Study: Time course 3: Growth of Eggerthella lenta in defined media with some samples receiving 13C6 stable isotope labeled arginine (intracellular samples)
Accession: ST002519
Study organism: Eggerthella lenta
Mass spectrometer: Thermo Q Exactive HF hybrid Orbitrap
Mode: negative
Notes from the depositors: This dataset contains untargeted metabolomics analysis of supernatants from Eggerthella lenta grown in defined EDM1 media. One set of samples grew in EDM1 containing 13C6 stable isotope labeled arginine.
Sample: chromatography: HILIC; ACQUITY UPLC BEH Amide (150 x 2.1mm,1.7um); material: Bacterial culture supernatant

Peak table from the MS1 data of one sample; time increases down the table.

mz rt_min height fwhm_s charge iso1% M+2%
225.870 4.62 8.6e3 5 - - -
365.849 4.62 8.5e3 11 - - -
139.903 4.62 8.2e3 7 - - -
139.873 4.62 7.7e3 7 - - -
247.892 4.63 6.4e4 45 - - -
235.082 4.63 3.3e4 5 - - -
146.906 4.63 1.4e4 16 - - -
298.078 4.63 1.4e4 4 - - -
291.899 4.63 1.1e4 52 - - -
128.009 4.63 1.0e4 26 - - -
215.010 4.63 9.0e3 12 - - -
241.913 4.64 1.3e4 9 - - -
165.929 4.64 1.0e4 22 - - -
314.818 4.64 8.2e3 4 - - -
90.988 4.66 5.4e4 8 - - -
212.018 4.66 2.3e4 19 - - -
136.040 4.66 1.5e4 14 - - -
269.845 4.66 1.4e4 64 - - -
294.831 4.66 1.3e4 56 - - -
150.916 4.66 1.2e4 11 - - -
372.840 4.66 1.1e4 14 - - -
158.046 4.66 1.0e4 7 - - -
119.025 4.66 9.5e3 9 - - -
163.908 4.66 9.2e3 10 - - -
199.851 4.66 8.7e3 5 - - -
214.081 4.66 8.5e3 10 - - -
294.867 4.66 7.6e3 8 - - -
134.895 4.68 5.8e4 33 - - -
292.896 4.68 5.3e4 57 - - -
244.897 4.68 4.3e4 43 - - -
128.960 4.68 4.1e4 79 - - -
228.905 4.68 3.9e4 52 - - -
220.873 4.68 2.2e4 52 - - -
223.912 4.68 1.9e4 31 - - -
184.915 4.68 1.8e4 31 - - -
355.850 4.68 1.6e4 13 - - -
100.953 4.68 1.5e4 56 - - -
184.890 4.68 1.4e4 30 - - -
229.973 4.68 1.4e4 20 - - -
112.040 4.68 1.0e4 7 - - -
186.114 4.68 1.0e4 11 - - -
304.862 4.68 1.0e4 4 - - -
60.976 4.68 9.9e3 49 - - -
235.860 4.68 8.7e3 17 - - -
257.913 4.68 8.2e3 5 - - -
263.853 4.68 7.0e3 5 - - -
135.945 4.69 1.5e4 16 - - -
103.920 4.70 3.8e4 40 - - -
302.899 4.70 1.8e4 30 - - -
112.991 4.70 1.3e4 13 - - -
117.043 4.70 1.0e4 12 - - -
298.943 4.72 1.9e4 141 - - -
117.021 4.72 1.3e4 26 - - -
215.074 4.72 1.2e4 27 - - -
127.015 4.72 1.1e4 4 - - -
356.172 4.72 9.3e3 5 - - -
114.990 4.72 9.3e3 16 - - -
186.934 4.72 9.0e3 12 - - -
140.986 4.73 5.1e4 7 - - -
360.882 4.73 1.1e4 12 - - -
370.839 4.74 1.7e4 38 - - -
335.836 4.75 1.0e4 14 - - -
143.035 4.75 9.7e3 7 - - -
246.928 4.76 1.1e4 10 - - -
117.075 4.76 9.6e3 6 - - -
249.892 4.78 1.5e4 34 - - -
210.060 4.78 1.0e4 4 - - -
201.983 4.78 9.5e3 11 - - -
165.075 4.78 9.2e3 11 - - -
197.906 4.78 8.6e3 6 - - -
101.941 4.78 8.6e3 10 - - -
182.919 4.79 2.8e4 56 - - -
196.893 4.79 1.7e4 7 - - -
334.864 4.79 1.5e4 45 - - -
212.063 4.79 1.3e4 19 - - -
187.851 4.79 1.1e4 5 - - -
193.070 4.79 9.4e3 18 - - -
136.040 4.79 8.9e3 5 - - -
159.066 4.79 8.7e3 7 - - -
180.919 4.80 3.2e4 57 - - -
187.813 4.80 2.1e4 20 - - -
83.025 4.80 1.5e4 61 - - -
116.996 4.80 1.4e4 28 - - -
242.888 4.80 1.3e4 73 - - -
60.475 4.80 1.3e4 62 - - -
219.930 4.80 1.3e4 83 - - -
112.981 4.80 1.2e4 12 - - -
343.894 4.80 1.1e4 41 - - -
269.907 4.80 9.8e3 4 - - -
420.869 4.80 7.9e3 8 - - -
185.949 4.80 7.6e3 10 - - -
245.887 4.80 7.4e3 5 - - -
163.929 4.81 6.1e4 82 - - -
307.856 4.81 4.3e4 72 - - -
147.939 4.81 2.5e4 64 - - -
213.917 4.81 2.3e4 36 - - -
190.889 4.81 1.6e4 56 - - -
171.066 4.81 9.6e3 4 - - -
354.032 4.81 9.2e3 7 - - -
144.943 4.83 6.4e4 39 - - -
191.933 4.83 4.4e4 83 - - -
214.822 4.83 2.7e4 19 - - -
137.905 4.83 2.4e4 75 - - -
161.885 4.83 2.1e4 36 - - -
324.846 4.83 2.0e4 39 - - -
166.892 4.83 1.8e4 40 - - -
337.862 4.83 1.2e4 12 - - -
196.922 4.83 1.1e4 21 - - -
318.830 4.83 1.1e4 7 - - -
265.886 4.83 1.0e4 71 - - -
82.954 4.83 1.0e4 10 - - -
188.888 4.83 9.6e3 13 - - -
193.927 4.83 9.3e3 7 - - -
149.937 4.83 8.8e3 4 - - -
390.838 4.83 8.7e3 14 - - -
150.934 4.83 7.4e3 4 - - -
214.936 4.84 2.4e4 18 - - -
212.130 4.84 2.0e4 9 - - -
335.862 4.84 1.8e4 57 - - -
269.845 4.84 1.3e4 68 - - -
62.985 4.84 1.1e4 5 - - -
234.856 4.84 9.7e3 12 - - -
186.906 4.84 9.6e3 24 - - -
217.878 4.85 3.0e4 53 - - -
146.972 4.85 2.2e4 26 - - -
187.907 4.85 2.0e4 14 - - -
187.893 4.85 1.4e4 59 - - -
168.030 4.85 1.1e4 12 - - -
180.973 4.86 1.3e4 5 - - -
90.988 4.88 5.4e4 26 - - -
275.906 4.88 4.5e4 109 - - -
338.860 4.88 2.5e4 60 - - -
191.928 4.88 2.4e4 31 - - -
352.853 4.88 1.6e4 11 - - -
289.886 4.88 1.2e4 20 - - -
147.963 4.88 9.6e3 10 - - -
159.887 4.89 3.9e4 49 - - -
242.900 4.89 2.7e4 34 - - -
214.824 4.89 2.5e4 37 - - -
190.880 4.89 2.2e4 33 - - -
101.952 4.89 1.8e4 52 - - -
241.832 4.89 1.3e4 18 - - -
128.038 4.89 1.0e4 28 - - -
206.155 4.89 9.3e3 16 - - -
304.862 4.89 9.1e3 4 - - -
116.906 4.89 8.6e3 13 - - -
165.001 4.89 7.4e3 8 - - -
85.985 4.89 7.1e3 9 - - -
366.857 4.90 2.5e4 41 - - -
290.854 4.90 1.4e4 84 - - -
233.105 4.90 1.2e4 67 - - -
265.920 4.90 1.2e4 24 - - -
148.943 4.90 1.1e4 34 - - -
175.925 4.90 7.9e3 6 - - -
183.898 4.91 6.6e4 98 - - -
265.877 4.91 5.9e4 81 - - -
246.895 4.91 2.1e4 46 - - -
108.936 4.91 1.3e4 63 - - -
88.009 4.91 1.2e4 19 - - -
113.024 4.91 1.0e4 14 - - -
267.875 4.92 1.8e4 47 - - -
117.056 4.92 7.3e3 8 - - -
222.914 4.94 1.9e4 63 - - -
104.928 4.94 1.9e4 17 - - -
205.923 4.94 1.8e4 45 - - -
112.040 4.94 1.4e4 39 - - -
128.009 4.94 1.3e4 14 - - -
306.859 4.94 1.2e4 49 - - -
61.010 4.94 1.2e4 36 - - -
210.868 4.94 1.2e4 6 - - -
163.908 4.94 1.1e4 42 - - -
296.998 4.94 7.3e3 9 - - -
185.896 4.95 4.8e4 76 - - -
61.997 4.95 4.6e4 7 - - -
207.931 4.95 4.4e4 129 - - -
353.849 4.95 2.7e4 59 - - -
113.008 4.95 2.5e4 19 - - -
190.977 4.95 2.2e4 19 - - -
138.988 4.95 1.3e4 12 - - -
186.114 4.95 1.3e4 7 - - -
106.010 4.95 1.2e4 55 - - -
146.998 4.95 1.2e4 67 - - -
110.025 4.95 1.1e4 5 - - -
114.990 4.95 9.3e3 6 - - -
155.046 4.95 9.2e3 6 - - -
186.934 4.95 9.0e3 5 - - -
369.843 4.95 8.3e3 6 - - -
263.920 4.96 1.7e4 38 - - -
243.969 4.96 1.2e4 60 - - -
187.929 4.96 1.1e4 24 - - -
112.023 4.96 7.2e3 9 - - -
190.881 4.97 1.9e4 37 - - -
119.025 4.97 1.1e4 4 - - -
164.035 4.99 1.2e4 10 - - -
213.073 4.99 1.1e4 7 - - -
165.001 4.99 9.8e3 5 - - -
185.950 4.99 9.8e3 9 - - -
127.015 4.99 8.7e3 4 - - -
357.826 5.00 1.6e4 54 - - -
192.933 5.00 1.4e4 56 - - -
